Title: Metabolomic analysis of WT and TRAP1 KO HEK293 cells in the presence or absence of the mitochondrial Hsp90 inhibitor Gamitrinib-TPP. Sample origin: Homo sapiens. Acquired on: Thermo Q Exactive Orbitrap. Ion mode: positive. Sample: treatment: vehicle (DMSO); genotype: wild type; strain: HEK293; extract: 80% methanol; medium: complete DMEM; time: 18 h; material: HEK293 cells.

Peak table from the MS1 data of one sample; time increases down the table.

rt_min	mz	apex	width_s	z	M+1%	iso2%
10.41	138.066	1.7e5	17	-	-	-
10.41	144.982	1.4e5	18	-	-	-
10.41	311.026	1.1e5	7	-	-	-
10.41	140.002	8.3e4	15	-	-	-
10.41	335.094	7.1e4	11	-	-	-
10.41	194.102	5.1e4	10	-	-	-
10.41	267.032	5.0e4	6	-	-	-
10.41	129.102	4.5e4	18	-	-	-
10.41	284.992	4.4e4	6	-	-	-
10.41	393.297	4.4e4	12	-	-	-
10.41	311.146	4.2e4	11	-	-	-
10.41	114.055	4.0e4	15	-	-	-
10.41	180.102	2.9e4	9	-	-	-
10.43	300.987	1.2e5	9	-	-	-
10.43	82.052	1.1e5	13	-	-	-
10.43	171.087	7.5e4	10	-	-	-
10.43	146.980	4.9e4	10	-	-	-
10.43	454.022	4.4e4	5	-	-	-
10.43	347.037	4.3e4	5	-	-	-
10.43	128.953	4.1e4	5	-	-	-
10.43	267.049	3.9e4	5	-	-	-
10.43	112.087	3.7e4	19	-	-	-
10.43	108.056	3.4e4	10	-	-	-
10.43	168.032	2.9e4	6	-	-	-
10.43	182.081	2.6e4	7	-	-	-
10.43	160.097	2.5e4	10	-	-	-
10.45	245.080	1.9e5	13	-	-	-
10.45	211.012	1.8e5	16	-	-	-
10.45	122.081	1.6e5	20	-	-	-
10.45	111.055	1.6e5	23	-	-	-
10.45	344.089	1.5e5	10	1	11	-
10.45	156.087	1.1e5	13	-	-	-
10.45	126.015	7.9e4	6	-	-	-
10.45	447.983	5.1e4	5	-	-	-
10.45	241.227	4.9e4	18	-	-	-
10.45	171.981	4.7e4	7	-	-	-
10.45	200.023	4.7e4	15	-	-	-
10.45	146.019	4.2e4	10	-	-	-
10.45	426.002	4.0e4	5	-	-	-
10.45	450.070	3.5e4	7	-	-	-
10.45	167.081	3.5e4	10	-	-	-
10.45	142.086	3.3e4	7	-	-	-
10.45	172.097	3.2e4	5	-	-	-
10.45	279.005	3.2e4	5	-	-	-
10.45	325.055	3.0e4	7	-	-	-
10.45	154.086	2.7e4	9	-	-	-
10.45	274.274	2.5e4	7	-	-	-
10.48	382.038	2.6e5	11	-	-	-
10.48	404.020	1.8e5	11	-	-	-
10.48	215.069	1.1e5	19	-	-	-
10.48	196.073	1.1e5	16	-	-	-
10.48	463.979	7.4e4	11	-	-	-
10.48	142.123	5.9e4	17	-	-	-
10.48	195.122	5.7e4	10	-	-	-
10.48	257.023	4.8e4	9	-	-	-
10.48	93.045	4.6e4	11	-	-	-
10.48	610.975	4.5e4	5	-	-	-
10.48	163.071	4.2e4	7	-	-	-
10.48	169.134	3.5e4	13	-	-	-
10.48	127.061	3.0e4	6	-	-	-
10.48	170.989	3.0e4	7	-	-	-
10.50	316.982	2.3e5	12	-	-	-
10.50	136.112	5.8e4	13	-	-	-
10.50	779.063	5.1e4	7	-	-	-
10.50	140.107	4.5e4	14	-	-	-
10.50	147.168	4.0e4	9	-	-	-
10.50	529.035	3.7e4	6	-	-	-
10.50	246.022	3.7e4	7	-	-	-
10.50	227.060	3.4e4	10	-	-	-
10.50	159.112	3.3e4	10	-	-	-
10.50	384.033	3.3e4	5	-	-	-
10.50	178.123	3.3e4	9	-	-	-
10.50	224.088	2.7e4	9	-	-	-
10.50	166.107	2.6e4	11	-	-	-
10.50	128.082	2.4e4	9	-	-	-
10.50	151.087	2.0e4	9	-	-	-
10.50	198.168	1.9e4	5	-	-	-
10.52	495.109	8.1e4	6	-	-	-
10.52	839.022	5.7e4	8	-	-	-
10.52	116.107	4.3e4	7	-	-	-
10.52	144.102	2.9e4	10	-	-	-
10.52	125.107	2.9e4	7	-	-	-
10.52	421.017	2.6e4	5	-	-	-
10.52	111.067	2.4e4	13	-	-	-
10.52	259.190	2.4e4	13	-	-	-
10.52	304.175	2.1e4	6	-	-	-
10.54	103.087	1.2e5	20	-	-	-
10.54	108.081	8.6e4	25	-	-	-
10.54	131.162	6.1e4	17	-	-	-
10.54	189.123	6.0e4	8	-	-	-
10.54	152.071	5.5e4	13	-	-	-
10.54	735.097	4.6e4	5	-	-	-
10.54	237.196	3.7e4	9	-	-	-
10.54	129.138	3.6e4	10	-	-	-
10.54	188.128	2.9e4	12	-	-	-
10.54	620.124	2.4e4	5	-	-	-
10.56	106.086	2.4e5	19	-	-	-
10.56	610.085	1.7e5	6	-	-	-
10.56	274.090	1.6e5	13	-	-	-
10.56	817.040	1.6e5	7	-	-	-
10.56	567.012	1.5e5	18	-	-	-
10.56	757.082	1.4e5	8	-	-	-
10.56	304.161	1.2e5	7	-	-	-
10.56	170.092	1.1e5	15	-	-	-
10.56	320.074	1.0e5	16	-	-	-
10.56	194.085	1.0e5	7	-	-	-
10.56	108.011	9.3e4	7	-	-	-
10.56	126.030	7.7e4	6	-	-	-
10.56	111.026	7.2e4	10	-	-	-
10.56	539.021	7.2e4	7	-	-	-
10.56	308.091	6.8e4	11	-	-	-
10.56	671.042	6.3e4	7	-	-	-
10.56	332.956	6.0e4	12	-	-	-
10.56	422.010	6.0e4	7	-	-	-
10.56	692.024	5.9e4	5	-	-	-
10.56	588.993	5.8e4	9	-	-	-
10.56	151.053	3.3e4	7	-	-	-
10.58	258.110	2.4e5	7	-	-	-
10.58	626.080	1.9e5	7	-	-	-
10.58	485.071	1.9e5	10	-	-	-
10.58	775.074	1.7e5	9	-	-	-
10.58	184.073	1.7e5	9	-	-	-
10.58	774.077	1.6e5	6	-	-	-
10.58	648.061	1.5e5	6	1	56	-
10.58	585.555	1.4e5	7	-	-	-
10.58	607.537	1.3e5	7	-	-	-
10.58	169.044	1.3e5	12	-	-	-
10.58	145.044	1.2e5	7	-	-	-
10.58	596.546	1.1e5	10	-	-	-
10.58	732.550	1.1e5	8	-	-	-
10.58	128.107	1.1e5	20	-	-	-
10.58	196.064	1.0e5	13	-	-	-
10.58	190.107	8.9e4	7	-	-	-
10.58	618.527	8.4e4	7	-	-	-
10.58	366.109	8.3e4	14	-	-	-
10.58	381.079	7.5e4	6	-	-	-
10.58	247.129	4.5e4	11	-	-	-
10.58	681.033	3.9e4	8	-	-	-
10.58	80.964	3.1e4	5	-	-	-
10.60	189.030	2.5e5	18	-	-	-
10.60	783.079	2.5e5	12	-	-	-
10.60	376.051	2.4e5	11	-	-	-
10.60	180.086	2.4e5	7	-	-	-
10.60	163.978	2.1e5	13	-	-	-
10.60	162.076	1.9e5	6	-	-	-
10.60	127.019	1.8e5	13	-	-	-
10.60	88.112	1.7e5	204	-	-	-
10.60	234.097	1.7e5	6	-	-	-
10.60	659.052	1.4e5	9	-	-	-
10.62	295.000	2.1e5	17	-	-	-
10.62	178.071	2.0e5	7	-	-	-
10.62	781.083	1.7e5	6	-	-	-
10.62	108.011	1.6e5	6	-	-	-
10.62	670.044	1.5e5	9	-	-	-
10.62	789.073	1.0e5	9	-	-	-
10.63	360.149	2.5e5	9	-	-	-
10.63	285.047	2.2e5	9	-	-	-
10.63	554.056	2.1e5	13	1	42	-
10.63	283.049	1.7e5	11	-	-	-
10.63	391.053	1.7e5	14	-	-	-
10.63	287.043	1.4e5	8	-	-	-
10.63	133.057	1.1e5	21	-	-	-
10.63	551.062	1.1e5	5	-	-	-
10.63	518.092	5.5e4	9	-	-	-
10.65	79.228	8.5e4	12	-	-	-
10.67	552.059	2.4e5	6	-	-	-
10.67	787.075	2.3e5	11	-	-	-
10.67	102.074	2.2e5	15	-	-	-
10.67	168.052	2.2e5	11	-	-	-
10.67	198.011	1.9e5	25	-	-	-
10.67	605.059	1.6e5	7	-	-	-
10.67	718.022	1.6e5	5	-	-	-
10.67	716.025	1.5e5	16	-	-	-
10.67	816.112	1.1e5	7	-	-	-
10.69	647.135	2.2e5	7	-	-	-
10.69	84.041	7.7e4	8	-	-	-
10.69	607.057	6.9e4	8	-	-	-
10.69	112.039	6.2e4	15	-	-	-
10.69	79.450	5.4e4	11	-	-	-
10.71	75.031	2.3e5	6	-	-	-
10.71	74.023	2.0e5	14	-	-	-
10.71	720.019	8.4e4	15	-	-	-
10.71	79.006	6.6e4	16	-	-	-
10.73	553.057	1.8e5	7	-	-	-
10.73	660.062	1.7e5	7	-	-	-
10.73	296.116	1.6e5	9	-	-	-
10.73	310.113	7.5e4	15	-	-	-
10.73	85.028	6.9e4	14	-	-	-
10.73	79.227	5.4e4	9	-	-	-
10.75	497.059	2.3e5	12	-	-	-
10.75	440.142	1.8e5	6	-	-	-
10.77	85.052	2.4e5	18	-	-	-
10.77	463.051	2.1e5	6	-	-	-
10.77	393.050	2.0e5	15	-	-	-
10.77	91.058	1.9e5	21	-	-	-
10.77	166.098	1.8e5	54	-	-	-
10.79	172.074	1.9e5	20	-	-	-
10.79	294.118	1.9e5	9	-	-	-
10.79	485.033	9.7e4	8	-	-	-
10.79	332.029	7.6e4	6	-	-	-
